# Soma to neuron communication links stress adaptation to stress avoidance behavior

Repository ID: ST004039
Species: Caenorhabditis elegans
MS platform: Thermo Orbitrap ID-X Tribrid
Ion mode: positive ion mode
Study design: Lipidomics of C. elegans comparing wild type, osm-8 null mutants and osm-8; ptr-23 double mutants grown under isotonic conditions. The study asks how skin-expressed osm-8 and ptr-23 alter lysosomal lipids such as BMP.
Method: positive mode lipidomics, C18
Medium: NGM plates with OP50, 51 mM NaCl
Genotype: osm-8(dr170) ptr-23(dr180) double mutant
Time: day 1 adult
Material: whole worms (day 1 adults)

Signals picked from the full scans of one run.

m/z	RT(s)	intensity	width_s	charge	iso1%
1022.8141	1186	2.1e5	11	1	75
488.3945	1186	1.4e5	132	-	-
966.7543	1188	1.6e6	6	1	67
838.6914	1188	1.6e6	8	1	58
864.7070	1188	1.1e6	17	1	59
1010.8142	1188	8.5e5	8	1	66
666.6756	1188	4.7e5	6	-	-
1016.8038	1188	4.6e5	6	-	-
712.6451	1188	2.4e5	11	1	57
1097.9191	1188	2.0e5	18	-	-
942.8111	1188	1.9e5	21	1	83
800.7486	1188	1.5e5	9	-	-
890.7226	1189	1.6e6	18	1	69
716.6549	1189	1.3e6	6	1	45
706.6707	1189	9.7e5	8	1	47
984.7989	1189	6.6e5	8	1	57
748.7173	1189	6.4e5	8	1	66
744.6864	1189	5.4e5	8	1	58
719.6657	1189	3.5e5	6	-	-
786.7329	1189	3.5e5	6	1	66
661.6129	1189	2.9e5	8	-	-
762.7323	1189	2.7e5	8	1	58
683.5947	1189	2.5e5	6	-	-
793.6310	1189	2.2e5	8	1	70
757.6836	1189	1.7e5	9	-	-
702.6757	1191	5.2e5	6	1	45
772.7537	1191	2.7e5	8	1	45
730.7068	1191	2.1e5	6	-	-
940.7960	1191	1.6e5	29	1	66
872.7098	1191	1.4e5	12	-	-
820.7386	1192	1.1e6	8	1	57
755.6154	1192	7.5e5	8	1	60
753.6746	1192	3.2e5	11	-	-
929.7981	1192	1.4e5	23	-	-
806.7136	1194	8.6e5	8	-	-
782.6346	1194	6.1e5	8	-	-
917.7990	1194	2.7e5	23	-	-
921.6933	1194	1.8e5	9	-	-
846.7539	1195	1.4e6	8	-	-
918.8113	1195	7.9e5	8	1	70
890.7803	1195	5.5e5	27	1	54
818.7030	1195	4.8e5	6	-	-
946.8431	1195	2.7e5	9	-	-
857.6623	1195	2.5e5	6	1	64
393.2907	1195	2.0e5	107	-	-
956.8279	1195	1.8e5	14	1	86
882.7419	1195	1.8e5	14	-	-
850.7488	1195	1.6e5	27	-	-
1085.9193	1195	1.4e5	18	-	-
998.8149	1197	7.3e5	9	1	61
624.6284	1197	3.8e5	12	-	-
342.2273	1197	1.7e5	43	-	-
770.7017	1198	1.3e6	6	-	-
736.7175	1198	1.3e6	6	1	62
933.6935	1198	7.2e5	6	-	-
649.6126	1198	6.9e5	6	-	-
954.7539	1198	5.9e5	6	1	69
872.7695	1198	4.0e5	15	-	-
707.6656	1198	3.9e5	5	-	-
883.6780	1198	3.1e5	9	1	71
726.6610	1198	3.1e5	6	-	-
908.7603	1198	2.7e5	8	-	-
807.6466	1198	2.6e5	12	1	63
844.7260	1198	2.4e5	12	-	-
704.6551	1198	2.1e5	14	1	49
948.8003	1198	2.1e5	6	-	-
885.7735	1198	1.6e5	12	-	-
449.2939	1198	1.5e5	70	-	-
929.7992	1198	1.4e5	6	-	-
734.7381	1200	1.3e6	9	1	57
692.6914	1200	7.8e5	11	1	63
710.7018	1200	3.3e5	6	-	-
640.6237	1200	3.2e5	6	-	-
809.7423	1200	1.5e5	6	-	-
819.6471	1200	1.5e5	15	-	-
733.6814	1201	1.4e6	5	1	53
793.7110	1201	1.4e6	11	-	-
697.6101	1201	1.2e6	5	-	-
690.6755	1201	1.2e6	6	1	51
769.6309	1201	6.1e5	8	1	46
647.6336	1201	5.5e5	9	1	53
748.7178	1201	5.1e5	5	-	-
760.7537	1201	4.7e5	8	1	48
705.6863	1201	3.7e5	8	-	-
728.6912	1201	3.7e5	5	-	-
718.7061	1201	2.7e5	8	-	-
906.8113	1203	6.6e5	8	1	59
932.8267	1203	4.3e5	17	1	71
845.6621	1203	1.8e5	17	-	-
960.8580	1203	1.7e5	21	-	-
865.7678	1203	1.5e5	35	-	-
781.6312	1204	1.2e6	8	1	54
916.7957	1204	4.6e5	23	-	-
983.7820	1204	4.0e5	9	-	-
878.7796	1204	3.6e5	11	-	-
944.8262	1204	2.7e5	12	1	70
1018.8191	1204	2.2e5	6	1	86
871.6780	1204	2.0e5	14	-	-
935.8449	1204	1.9e5	12	-	-
1024.8302	1206	4.7e5	6	1	77
897.6942	1206	2.0e5	6	-	-
880.7935	1206	1.5e5	21	-	-
719.7019	1207	1.2e6	5	-	-
968.7701	1207	1.1e6	11	1	58
726.6603	1207	5.7e5	6	1	36
934.7749	1207	3.7e5	8	-	-
909.6933	1207	3.5e5	8	1	77
858.7426	1207	2.8e5	12	-	-
833.6620	1207	2.5e5	11	1	58
896.7584	1207	2.4e5	9	-	-
975.8198	1207	1.9e5	8	-	-
720.7221	1207	1.6e5	21	-	-
996.8000	1207	1.4e5	9	-	-
666.6393	1209	8.9e5	5	-	-
654.6394	1209	7.9e5	6	-	-
781.7110	1209	6.7e5	8	1	21
822.7545	1209	6.0e5	8	-	-
788.7486	1209	5.7e5	8	1	69
746.7019	1209	5.7e5	8	1	54
724.7175	1209	5.5e5	5	-	-
920.8263	1209	4.4e5	24	1	56
751.5615	1209	3.7e5	84	-	-
988.8318	1209	3.3e5	11	1	56
802.7642	1209	3.1e5	6	1	63
664.4568	1209	1.5e5	46	-	-
835.7578	1210	7.0e5	6	-	-
994.8190	1210	5.3e5	8	1	66
722.7378	1210	3.7e5	5	-	-
930.8101	1210	3.6e5	11	-	-
894.8092	1210	3.2e5	6	-	-
884.7631	1210	3.1e5	26	-	-
899.7889	1210	2.6e5	12	-	-
859.6780	1210	2.4e5	15	-	-
1000.8298	1210	2.2e5	12	-	-
795.6468	1212	1.6e6	8	1	52
788.7851	1212	1.5e6	5	1	52
732.7231	1212	1.3e6	6	1	50
832.7200	1212	6.3e5	5	-	-
388.2693	1212	4.5e5	236	-	-
460.3631	1212	4.3e5	146	1	35
730.7069	1212	3.4e5	8	-	-
416.3005	1212	2.5e5	63	-	-
432.3317	1212	2.3e5	155	-	-
280.1623	1212	1.9e5	21	-	-
534.3634	1212	1.8e5	62	-	-
1012.8301	1213	5.2e5	8	1	50
912.7647	1213	1.9e5	15	1	79
923.7093	1213	1.7e5	8	1	72
848.7322	1213	1.5e5	11	-	-
740.6759	1215	1.1e6	6	-	-
972.8013	1215	8.9e5	11	1	57
886.7816	1215	7.8e5	26	1	67
996.8345	1215	7.6e5	6	1	58
821.6630	1215	2.8e5	14	1	82
506.3322	1215	2.6e5	108	-	-
404.3005	1215	1.9e5	40	-	-
1020.8338	1215	1.8e5	11	-	-
744.6864	1216	6.5e5	9	-	-
982.8186	1216	4.7e5	6	-	-
446.3110	1216	3.7e5	93	-	-
928.7942	1216	2.7e5	8	-	-
371.3155	1216	1.6e5	230	-	-
458.3111	1216	1.4e5	79	-	-
783.6466	1218	6.4e5	8	1	56
776.7489	1218	6.3e5	8	1	75
685.6100	1218	5.8e5	8	1	52
734.7019	1218	5.7e5	8	-	-
722.6847	1218	4.8e5	6	-	-
970.7859	1218	4.7e5	15	-	-
689.6440	1218	3.4e5	6	-	-
847.6780	1218	3.0e5	12	1	45
736.7538	1218	3.0e5	14	1	54
394.2797	1218	1.9e5	44	-	-
908.8236	1218	1.9e5	11	-	-
428.3005	1218	1.8e5	88	-	-
809.6626	1219	8.0e5	8	1	61
951.8206	1219	5.8e5	11	-	-
924.7974	1219	5.1e5	26	-	-
885.6937	1219	4.2e5	12	1	52
946.8418	1219	3.0e5	9	1	62
926.7807	1219	2.7e5	11	1	55
1008.8344	1219	2.0e5	18	-	-
546.3635	1219	1.6e5	70	-	-
414.2848	1219	1.4e5	49	-	-
901.8045	1221	1.2e6	12	-	-
984.8013	1221	1.0e6	8	1	79
976.8323	1221	8.5e5	8	1	85
913.8043	1221	6.4e5	11	-	-
835.6780	1221	5.0e5	6	1	43
476.3216	1221	2.6e5	66	-	-
460.2904	1221	2.4e5	236	-	-
1026.8466	1221	2.2e5	8	-	-
962.8157	1221	2.2e5	27	-	-
911.7091	1222	4.3e5	6	1	92
1010.8492	1222	4.2e5	6	1	82
430.3161	1222	2.3e5	55	-	-
516.3529	1222	1.4e5	55	-	-
837.7728	1224	5.8e5	8	-	-
1469.3418	1224	5.1e5	6	-	-
984.8337	1224	3.1e5	17	1	73
